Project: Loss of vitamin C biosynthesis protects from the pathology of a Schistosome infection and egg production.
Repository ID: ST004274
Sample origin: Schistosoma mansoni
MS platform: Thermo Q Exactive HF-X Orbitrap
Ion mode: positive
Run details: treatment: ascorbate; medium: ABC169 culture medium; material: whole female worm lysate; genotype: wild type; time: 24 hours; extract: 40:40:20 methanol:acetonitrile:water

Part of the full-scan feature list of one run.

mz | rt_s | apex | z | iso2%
136.076 | 399 | 1.5e7 | 1 | -
104.107 | 400 | 1.5e7 | - | -
119.089 | 400 | 2.9e6 | - | -
165.054 | 401 | 9.0e6 | 1 | -
123.044 | 401 | 6.0e6 | 1 | -
183.084 | 401 | 3.5e6 | 1 | -
91.054 | 401 | 3.4e6 | 1 | -
119.049 | 401 | 3.0e6 | 1 | -
116.071 | 404 | 1.1e8 | - | -
83.060 | 404 | 4.9e6 | - | -
104.107 | 407 | 1.8e8 | - | -
83.060 | 408 | 4.2e6 | - | -
122.081 | 412 | 4.8e6 | 1 | -
105.110 | 416 | 2.4e7 | 1 | -
104.107 | 417 | 5.4e8 | 1 | -
104.087 | 420 | 3.4e6 | 1 | -
116.071 | 421 | 6.1e7 | - | -
104.107 | 423 | 6.4e8 | 1 | -
166.053 | 423 | 6.6e6 | 1 | 4
296.065 | 424 | 2.1e7 | - | -
104.087 | 425 | 4.0e6 | - | -
250.050 | 425 | 2.7e6 | 1 | -
104.107 | 428 | 4.5e8 | 1 | -
104.107 | 429 | 4.9e8 | 1 | -
132.077 | 429 | 3.7e7 | - | -
90.055 | 429 | 1.8e7 | - | -
104.107 | 432 | 4.7e8 | - | -
90.055 | 433 | 8.1e7 | - | -
120.065 | 433 | 2.1e7 | - | -
132.077 | 434 | 8.0e7 | - | -
132.065 | 434 | 1.3e7 | 1 | -
90.055 | 436 | 1.3e8 | - | -
90.055 | 437 | 1.6e8 | - | -
132.077 | 438 | 9.8e7 | - | -
104.107 | 439 | 2.5e8 | - | -
90.055 | 439 | 1.7e8 | - | -
184.073 | 439 | 3.7e6 | - | -
239.105 | 439 | 3.5e6 | - | -
176.139 | 439 | 2.6e6 | - | -
118.086 | 440 | 1.0e8 | 1 | -
258.101 | 440 | 3.4e6 | - | -
90.055 | 441 | 2.5e8 | - | -
280.092 | 441 | 1.1e8 | 1 | 1
296.066 | 441 | 5.8e7 | 1 | 4
537.193 | 441 | 2.1e7 | 1 | 4
515.211 | 441 | 1.1e7 | 1 | 3
102.055 | 441 | 6.1e6 | 1 | -
336.086 | 441 | 5.0e6 | - | -
221.018 | 441 | 3.6e6 | - | -
258.110 | 442 | 8.2e8 | 1 | 1
120.065 | 442 | 5.9e7 | 1 | -
553.167 | 442 | 4.1e6 | 1 | -
74.060 | 442 | 3.4e6 | - | -
90.055 | 443 | 3.0e8 | - | -
116.071 | 443 | 4.7e7 | - | -
147.076 | 445 | 1.7e7 | - | -
90.055 | 446 | 3.6e8 | 1 | -
118.086 | 446 | 1.2e8 | - | -
129.065 | 446 | 3.7e6 | - | -
147.076 | 447 | 9.2e7 | - | -
130.050 | 448 | 5.1e7 | - | -
84.044 | 448 | 1.6e7 | - | -
169.058 | 448 | 6.0e6 | - | -
104.107 | 449 | 1.6e8 | - | -
119.089 | 449 | 2.7e6 | - | -
84.044 | 450 | 3.7e7 | - | -
146.092 | 451 | 2.0e7 | 1 | -
84.044 | 455 | 6.0e7 | - | -
114.066 | 455 | 2.6e6 | - | -
118.086 | 456 | 1.9e8 | 1 | -
171.076 | 456 | 3.3e6 | 1 | -
147.076 | 457 | 4.4e8 | 1 | -
132.077 | 457 | 4.1e8 | 1 | -
185.032 | 457 | 4.6e6 | 1 | 6
101.071 | 457 | 3.1e6 | - | -
84.044 | 458 | 8.2e7 | 1 | -
123.055 | 458 | 4.3e6 | - | -
147.076 | 459 | 4.6e8 | 1 | -
130.050 | 459 | 2.5e8 | 1 | 1
118.086 | 462 | 9.2e7 | - | -
104.107 | 464 | 3.8e7 | - | -
83.060 | 464 | 4.4e6 | - | -
190.025 | 464 | 3.1e6 | - | -
168.044 | 465 | 1.9e8 | 1 | 2
335.079 | 466 | 3.6e6 | - | -
184.073 | 467 | 6.8e7 | - | -
90.055 | 468 | 4.4e7 | - | -
148.060 | 468 | 2.9e7 | - | -
104.070 | 468 | 3.7e6 | 1 | -
133.061 | 470 | 2.2e7 | 1 | -
664.115 | 470 | 2.1e7 | 1 | 4
152.048 | 470 | 6.9e6 | - | -
123.055 | 471 | 1.5e7 | 1 | -
276.118 | 471 | 9.8e6 | - | -
106.050 | 471 | 8.2e6 | - | -
156.076 | 471 | 4.2e6 | - | -
136.061 | 471 | 2.8e6 | - | -
148.060 | 472 | 8.4e7 | - | -
83.060 | 472 | 4.7e6 | - | -
76.039 | 472 | 3.6e6 | - | -
